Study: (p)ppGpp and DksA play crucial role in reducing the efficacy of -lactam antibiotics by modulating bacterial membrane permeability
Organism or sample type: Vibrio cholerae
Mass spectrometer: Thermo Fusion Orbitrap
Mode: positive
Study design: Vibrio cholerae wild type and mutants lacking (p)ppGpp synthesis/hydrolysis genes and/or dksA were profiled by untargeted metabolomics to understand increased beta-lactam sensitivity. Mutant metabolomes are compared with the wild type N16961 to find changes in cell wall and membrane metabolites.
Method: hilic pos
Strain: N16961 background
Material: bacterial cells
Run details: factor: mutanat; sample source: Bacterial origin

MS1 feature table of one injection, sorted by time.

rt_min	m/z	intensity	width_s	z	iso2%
2.90	528.1939	1.6e4	9	-	-
2.90	649.7472	1.5e4	9	-	-
2.90	633.7731	1.4e4	9	-	-
2.90	651.7447	1.3e4	9	-	-
2.90	707.7058	1.2e4	9	-	-
2.90	320.0720	1.2e4	7	-	-
2.90	647.7500	9.8e3	9	-	-
2.90	436.9973	8.2e3	7	-	-
2.90	541.8696	7.7e3	7	-	-
2.90	685.2038	6.0e3	19	-	-
2.93	568.2349	5.0e4	7	-	-
2.93	499.8847	4.9e4	9	-	-
2.93	168.0655	4.7e4	9	-	-
2.93	144.0656	4.5e4	9	-	-
2.93	483.9109	3.4e4	11	-	-
2.93	575.8146	3.0e4	11	-	-
2.93	485.9081	2.9e4	9	-	-
2.93	372.2435	2.6e4	11	-	-
2.93	452.9712	2.3e4	9	-	-
2.93	573.8173	2.3e4	9	-	-
2.93	557.8434	1.6e4	11	-	-
2.93	503.8795	1.6e4	9	-	-
2.93	577.8120	1.4e4	9	-	-
2.93	126.0551	1.3e4	7	-	-
2.93	349.1971	1.2e4	7	-	-
2.93	394.0044	1.2e4	7	-	-
2.93	526.9037	1.1e4	7	-	-
2.93	335.1580	1.1e4	9	-	-
2.93	487.9053	8.3e3	7	-	-
2.96	294.1446	1.8e4	7	-	-
2.96	418.2184	1.7e4	9	-	-
2.96	379.1977	1.4e4	16	-	-
2.96	373.2449	1.3e4	23	-	-
2.99	392.2181	3.7e4	11	1	-
2.99	328.2231	3.1e4	20	1	-
2.99	143.1180	2.1e4	21	-	-
2.99	394.6492	1.8e4	9	-	-
2.99	433.2657	1.6e4	7	-	-
2.99	228.2687	1.4e4	11	-	-
3.02	446.2386	1.7e4	150	-	-
3.02	385.3426	1.3e4	11	-	-
3.02	859.5723	1.1e4	16	-	-
3.02	282.2216	1.0e4	104	-	-
3.02	413.2171	8.9e3	53	-	-
3.02	248.0891	8.8e3	12	-	-
3.02	800.7790	7.7e3	16	-	-
3.02	114.0550	5.7e3	14	-	-
3.02	721.5067	5.6e3	23	-	-
3.02	220.9016	5.5e3	7	-	-
3.05	304.1867	6.7e4	11	-	-
3.05	231.1704	3.9e4	7	-	-
3.05	389.2395	3.6e4	9	-	-
3.05	342.1427	1.6e4	9	-	-
3.08	230.9222	8.2e4	7	-	-
3.08	364.1867	4.6e4	7	-	-
3.08	334.1973	3.6e4	7	-	-
3.08	399.2603	3.1e4	9	-	-
3.08	211.1077	2.4e4	7	-	-
3.08	224.0908	2.1e4	16	-	-
3.08	170.1036	1.4e4	18	-	-
3.08	444.2818	1.4e4	9	-	-
3.08	171.0279	1.3e4	16	-	-
3.08	439.2916	1.1e4	7	-	-
3.08	312.1320	1.1e4	11	-	-
3.08	397.1841	1.0e4	18	-	-
3.08	324.1556	5.5e3	9	-	-
3.11	359.2289	6.3e4	14	1	-
3.11	150.1125	5.4e4	7	-	-
3.11	358.2279	5.1e4	7	-	-
3.11	244.2635	4.7e4	9	-	-
3.11	274.1761	4.2e4	9	-	-
3.11	328.1270	4.2e4	7	-	-
3.11	446.2610	3.1e4	7	-	-
3.11	383.1692	3.0e4	5	-	-
3.11	375.2239	2.6e4	7	-	-
3.11	416.2505	2.1e4	9	-	-
3.11	429.2710	2.1e4	7	-	-
3.11	430.2662	2.0e4	7	-	-
3.11	490.2649	2.0e4	62	-	-
3.11	385.2448	1.8e4	9	-	-
3.11	456.2818	1.7e4	9	-	-
3.11	366.0829	1.7e4	7	-	-
3.11	216.0979	1.5e4	25	-	-
3.11	443.2865	1.4e4	11	-	-
3.11	129.0659	1.1e4	14	-	-
3.11	457.2481	1.0e4	9	-	-
3.11	165.1135	9.0e3	18	-	-
3.11	127.0727	6.2e3	9	-	-
3.14	377.1456	7.8e4	28	1	-
3.14	276.1554	6.9e4	7	-	-
3.14	246.1448	6.6e4	7	-	-
3.14	189.1234	6.5e4	7	-	-
3.14	300.1918	5.7e4	9	-	-
3.14	260.1605	5.7e4	7	-	-
3.14	320.1816	5.5e4	7	-	-
3.14	460.2769	5.1e4	7	-	-
3.14	331.1977	4.3e4	7	-	-
3.14	254.9668	4.3e4	11	-	-
3.14	330.2024	3.2e4	7	-	-
3.14	294.1448	2.6e4	7	-	-
3.14	317.1821	2.6e4	7	-	-
3.14	302.1500	2.5e4	7	-	-
3.14	316.1755	2.4e4	7	-	-
3.14	291.2279	2.3e4	7	-	-
3.14	228.2322	2.1e4	14	-	-
3.14	347.1926	2.1e4	11	-	-
3.14	486.2923	1.9e4	7	-	-
3.14	260.1856	1.7e4	21	-	-
3.14	318.1911	1.3e4	55	-	-
3.14	238.9930	1.2e4	9	-	-
3.14	425.2760	1.0e4	7	-	-
3.14	394.1974	8.3e3	9	-	-
3.14	323.2986	6.9e3	115	-	-
3.17	314.2075	4.6e4	9	-	-
3.17	113.0477	2.2e4	18	-	-
3.17	415.1015	1.9e4	19	-	-
3.17	361.2082	1.9e4	14	-	-
3.17	214.2530	1.5e4	11	-	-
3.17	328.8994	1.1e4	12	-	-
3.17	261.0497	1.1e4	11	-	-
3.17	473.2971	9.3e3	9	-	-
3.17	137.1325	9.1e3	278	-	-
3.17	452.3218	8.6e3	65	-	-
3.17	754.9260	8.1e3	18	-	-
3.17	556.2753	6.2e3	19	-	-
3.17	159.1128	6.0e3	19	-	-
3.20	218.2113	1.8e4	5	-	-
3.20	95.0241	1.5e4	19	-	-
3.20	194.0481	1.1e4	7	-	-
3.20	777.8523	1.0e4	35	-	-
3.20	775.8549	9.8e3	37	-	-
3.20	256.2635	9.1e3	9	-	-
3.20	298.0968	7.0e3	25	-	-
3.20	284.2947	6.4e3	19	-	-
3.20	226.1590	5.2e3	14	-	-
3.23	138.0662	8.3e4	249	1	-
3.23	260.7608	6.1e4	9	-	-
3.23	262.7579	5.8e4	9	-	-
3.23	484.2542	5.7e4	146	1	-
3.23	336.6906	5.1e4	9	-	-
3.23	114.8939	5.0e4	23	-	-
3.23	134.0326	4.8e4	18	-	-
3.23	291.2166	4.7e4	354	-	-
3.23	123.0792	4.3e4	239	-	-
3.23	338.6880	4.2e4	9	-	-
3.23	139.9147	4.0e4	11	-	-
3.23	234.9172	3.9e4	23	-	-
3.23	298.1147	3.8e4	21	-	-
3.23	234.1781	3.7e4	354	-	-
3.23	320.7167	3.4e4	9	-	-
3.23	297.0584	3.4e4	25	-	-
3.23	336.0705	3.1e4	21	-	-
3.23	186.8282	3.1e4	11	-	-
3.23	287.7798	2.9e4	9	-	-
3.23	353.2224	2.8e4	175	-	-
3.23	96.9219	2.6e4	12	-	-
3.23	264.7554	2.5e4	11	-	-
3.23	394.6493	2.5e4	9	-	-
3.23	83.0605	2.4e4	219	-	-
3.23	244.7869	2.4e4	9	-	-
3.23	318.7195	2.3e4	9	-	-
3.23	410.6232	2.3e4	9	-	-
3.23	136.0216	2.1e4	195	-	-
3.23	213.8472	2.0e4	12	-	-
3.23	796.7844	1.9e4	7	-	-
3.23	396.6467	1.8e4	7	-	-
3.23	194.1468	1.7e4	44	-	-
3.23	289.7771	1.7e4	9	-	-
3.23	188.8253	1.7e4	11	-	-
3.23	302.2326	1.6e4	14	-	-
3.23	339.1412	1.6e4	12	-	-
3.23	116.8910	1.6e4	25	-	-
3.23	454.6050	1.6e4	7	-	-
3.23	363.7098	1.5e4	7	-	-
3.23	663.4539	1.5e4	25	-	-
3.23	472.5762	1.5e4	9	-	-
3.23	794.7874	1.5e4	12	-	-
3.23	484.5555	1.5e4	7	-	-
3.23	361.7123	1.5e4	9	-	-
3.23	269.0999	1.5e4	44	-	-
3.23	430.2436	1.4e4	25	-	-
3.23	378.6752	1.4e4	7	-	-
3.23	534.2910	1.3e4	30	-	-
3.23	271.8058	1.3e4	12	-	-
3.23	437.6423	1.3e4	7	-	-
3.23	610.1843	1.3e4	46	-	-
3.23	247.2461	1.3e4	7	-	-
3.23	309.2272	1.2e4	21	-	-
3.23	815.7168	1.2e4	7	-	-
3.23	859.5723	1.2e4	7	-	-
3.23	436.2542	1.2e4	21	-	-
3.23	187.9623	1.2e4	14	-	-
3.23	817.7136	1.2e4	12	-	-
3.23	288.1190	1.1e4	16	-	-
3.23	275.0986	1.1e4	12	-	-
3.23	170.0964	1.1e4	40	-	-
3.23	664.4573	1.1e4	26	-	-
3.23	255.2431	1.1e4	63	-	-
3.23	448.2542	1.0e4	58	-	-
3.23	123.0917	1.0e4	23	-	-
3.23	445.1201	1.0e4	44	-	-
3.23	322.2588	9.8e3	9	-	-
3.23	801.7395	9.7e3	7	-	-
3.23	337.3143	9.6e3	171	-	-
3.23	158.0965	9.4e3	235	-	-
3.23	131.0816	9.4e3	32	-	-
3.23	175.1329	8.7e3	161	-	-
3.23	334.3033	8.5e3	30	-	-
3.23	282.2792	8.5e3	16	-	-
3.23	199.1693	8.0e3	23	-	-
3.23	361.1394	7.8e3	14	-	-
3.23	218.1540	7.6e3	33	-	-
3.23	98.0601	7.5e3	21	-	-
3.23	258.0960	7.5e3	18	-	-
3.23	247.0939	7.5e3	11	-	-
3.23	116.0165	7.4e3	72	-	-
3.23	98.9189	7.3e3	7	-	-
3.23	236.9153	7.3e3	19	-	-
3.23	71.0857	7.0e3	46	-	-
3.23	127.0615	6.6e3	9	-	-
3.23	309.2466	6.5e3	26	-	-
3.23	286.2378	6.4e3	16	-	-
3.23	173.0921	5.8e3	25	-	-
3.23	299.0542	5.7e3	30	-	-
3.23	124.0870	5.6e3	23	-	-
3.26	153.0407	6.7e4	14	-	-
3.26	171.1492	6.2e4	285	-	-
3.26	360.9947	5.0e4	11	-	-
3.26	246.2428	3.7e4	12	-	-
3.26	334.6933	3.2e4	9	-	-
3.26	246.7840	2.4e4	11	-	-
3.26	477.3091	1.7e4	9	-	-
3.26	345.0208	1.4e4	7	-	-
3.26	170.8544	9.8e3	35	-	-
3.26	362.9929	7.3e3	7	-	-
3.26	759.2222	6.8e3	111	-	-
3.26	685.2040	6.6e3	21	-	-
3.26	409.2714	5.5e3	14	-	-
3.29	348.3107	2.1e4	7	-	-
3.29	604.7712	1.4e4	7	-	-
3.29	606.7684	1.0e4	11	-	-
3.29	502.2646	6.0e3	30	-	-
3.29	99.0805	5.4e3	9	-	-
3.32	418.9323	6.0e4	12	-	-
3.32	74.0602	4.8e4	12	-	-
3.32	407.9954	3.0e4	32	-	-
3.32	530.8386	2.6e4	9	-	-
3.32	420.9298	2.6e4	9	-	-
3.32	528.8415	2.3e4	7	-	-
3.32	445.9513	2.1e4	23	-	-
3.32	514.8650	2.0e4	12	-	-
3.32	200.1646	1.8e4	9	-	-
3.32	512.8676	1.8e4	9	-	-
3.32	629.0753	1.7e4	7	-	-
3.32	532.8360	1.4e4	7	-	-
3.32	454.9091	1.4e4	12	-	-
3.32	402.9584	9.2e3	28	-	-
3.32	438.9353	7.9e3	28	-	-
3.32	856.8777	7.7e3	17	-	-
3.32	447.9492	7.1e3	11	-	-
3.34	709.0128	2.9e4	26	-	-
3.34	366.9998	2.4e4	30	-	-
3.34	798.9196	1.9e4	25	-	-
3.34	242.1387	1.5e4	33	-	-
3.34	137.0253	1.3e4	9	-	-
3.34	202.1434	1.2e4	12	-	-
3.34	796.9223	1.2e4	26	-	-
3.34	392.0216	1.1e4	25	-	-
3.34	137.0633	1.0e4	23	-	-
3.34	202.3482	9.5e3	9	-	-
3.34	872.8517	9.0e3	11	-	-
3.34	800.9168	8.0e3	26	-	-
3.34	136.6205	7.4e3	9	-	-
3.34	502.2436	7.3e3	41	-	-
3.34	780.9481	6.8e3	26	-	-
3.34	221.1384	5.5e3	26	-	-
3.37	724.9868	5.6e4	26	-	-
3.37	591.1197	4.3e4	23	-	-
3.37	220.1179	3.4e4	9	-	-
3.37	993.0678	1.8e4	19	-	-
3.37	359.2288	1.0e4	9	-	-
3.37	187.1264	6.9e3	74	-	-
3.37	581.1325	5.9e3	17	-	-
3.40	292.0733	6.1e4	26	-	-
3.40	553.1637	5.5e4	23	1	-
3.40	329.0259	3.3e4	28	-	-
3.40	137.0657	2.2e4	7	-	-
3.40	262.0336	2.0e4	21	-	-
3.40	346.9979	1.6e4	28	-	-
3.40	269.1412	1.0e4	16	-	-
3.40	136.9507	1.0e4	19	-	-
3.43	365.0025	5.3e4	32	-	-
3.43	313.1254	3.6e4	25	-	-
3.43	289.0544	1.3e4	23	-	-
3.43	304.0444	1.3e4	23	-	-
3.43	307.1122	1.2e4	23	-	-
3.43	292.0672	1.1e4	21	-	-
3.43	282.0834	9.7e3	25	-	-
3.43	902.1671	9.6e3	19	-	-
3.43	653.0348	7.5e3	17	-	-
3.43	710.0166	5.9e3	23	-	-
3.46	224.0778	4.7e4	23	-	-
3.46	578.1257	2.2e4	21	-	-
3.46	390.1619	1.9e4	25	-	-
3.46	725.9903	1.8e4	21	-	-
3.46	711.0106	1.0e4	23	-	-
3.46	404.1427	9.9e3	25	-	-
3.46	253.0567	9.5e3	19	-	-
3.46	744.9719	8.4e3	12	-	-
3.46	298.2068	5.6e3	10	-	-
3.46	404.9558	5.6e3	26	-	-
3.46	301.0781	5.4e3	17	-	-
3.49	722.9897	8.0e4	25	1	-
3.49	535.1532	4.1e4	21	1	-
3.49	633.0833	4.1e4	23	1	33
3.49	322.0548	3.5e4	25	-	-
3.49	707.0158	3.3e4	26	1	-
3.49	306.0317	2.2e4	25	-	-
3.49	119.0353	1.8e4	23	-	-
3.49	206.0668	1.7e4	285	-	-
3.49	534.1691	1.7e4	21	-	-
3.49	991.0708	1.7e4	23	1	-
3.49	202.1515	1.5e4	10	-	-
3.49	865.1873	1.5e4	19	-	-
3.49	202.2094	1.4e4	9	-	-
3.49	492.1586	1.4e4	17	-	-
3.49	137.0304	1.3e4	16	-	-
3.49	977.0938	1.1e4	21	-	-
3.49	592.1228	9.5e3	23	-	-
3.49	137.0282	9.0e3	23	-	-
3.49	255.2431	8.3e3	71	-	-
3.49	334.1762	8.2e3	40	-	-
3.49	617.1947	7.5e3	19	-	-
3.49	136.0379	6.6e3	19	-	-
3.49	237.0618	6.6e3	14	-	-
3.49	202.0043	6.2e3	12	-	-
3.49	858.8754	5.6e3	14	-	-
3.49	660.1019	5.2e3	16	-	-
3.52	203.1773	7.2e4	10	1	-
3.52	597.1067	6.9e4	23	1	-
3.52	102.0914	5.7e4	40	-	-
3.52	158.1539	5.2e4	16	-	-
3.52	284.0988	4.2e4	25	-	-
3.52	573.1091	4.0e4	23	1	-
3.52	266.0884	3.6e4	25	-	-
3.52	137.0262	2.9e4	21	-	-
3.52	651.0365	2.7e4	25	1	-
3.52	201.4185	2.4e4	7	-	-
3.52	202.9462	2.4e4	7	-	-
3.52	726.9841	2.3e4	21	-	-
3.52	110.0350	2.2e4	26	-	-
3.52	296.2099	1.6e4	9	-	-
3.52	312.1302	1.5e4	23	-	-
3.52	306.9788	1.5e4	19	-	-
3.52	203.0810	1.4e4	30	-	-
3.52	269.0343	1.3e4	21	-	-
3.52	903.1621	1.0e4	19	-	-
3.52	975.0964	1.0e4	23	-	-
3.52	300.1375	9.3e3	18	-	-
3.52	307.1049	9.2e3	14	-	-
3.52	159.0277	8.7e3	26	-	-
3.52	366.0060	8.3e3	25	-	-
3.52	137.1432	8.2e3	17	-	-
3.52	280.1625	7.7e3	102	-	-
3.52	367.0561	7.6e3	23	-	-
3.52	300.2015	6.6e3	14	-	-
3.52	85.0649	6.5e3	7	-	-
3.52	134.0635	6.3e3	53	-	-
3.52	199.0011	5.8e3	12	-	-
3.55	901.1643	2.6e4	23	-	-
3.55	635.0628	1.7e4	19	-	-
3.55	137.4732	1.5e4	23	-	-
3.55	136.6205	1.5e4	16	-	-
3.55	279.0842	1.1e4	21	-	-
3.55	307.1092	1.1e4	26	-	-
3.55	84.0809	1.0e4	26	-	-
3.55	310.0395	9.3e3	25	-	-
3.55	203.0856	8.9e3	37	-	-
3.55	383.9774	8.7e3	26	-	-
3.55	354.2258	8.5e3	115	-	-
3.55	384.9718	8.2e3	26	-	-
3.55	255.0723	8.2e3	19	-	-
3.55	303.0938	8.1e3	10	-	-
3.55	394.1973	8.0e3	14	-	-
3.55	434.3129	7.6e3	21	-	-
3.55	216.1594	7.0e3	30	-	-
3.55	530.1147	6.8e3	16	-	-
3.55	750.0087	6.3e3	23	-	-
3.55	653.0525	5.7e3	16	-	-
3.55	139.0754	5.4e3	35	-	-
3.58	577.1218	7.7e4	23	-	-
3.58	162.0761	7.1e4	12	-	-
3.58	314.0917	4.4e4	25	1	-
3.58	268.0757	4.1e4	25	-	-
3.58	590.1357	1.7e4	21	1	-
3.58	137.0609	1.6e4	25	-	-
3.58	315.1492	1.5e4	23	-	-
3.58	676.0762	1.3e4	23	-	-
3.58	843.2052	1.1e4	19	-	-
3.58	995.0655	8.6e3	14	-	-
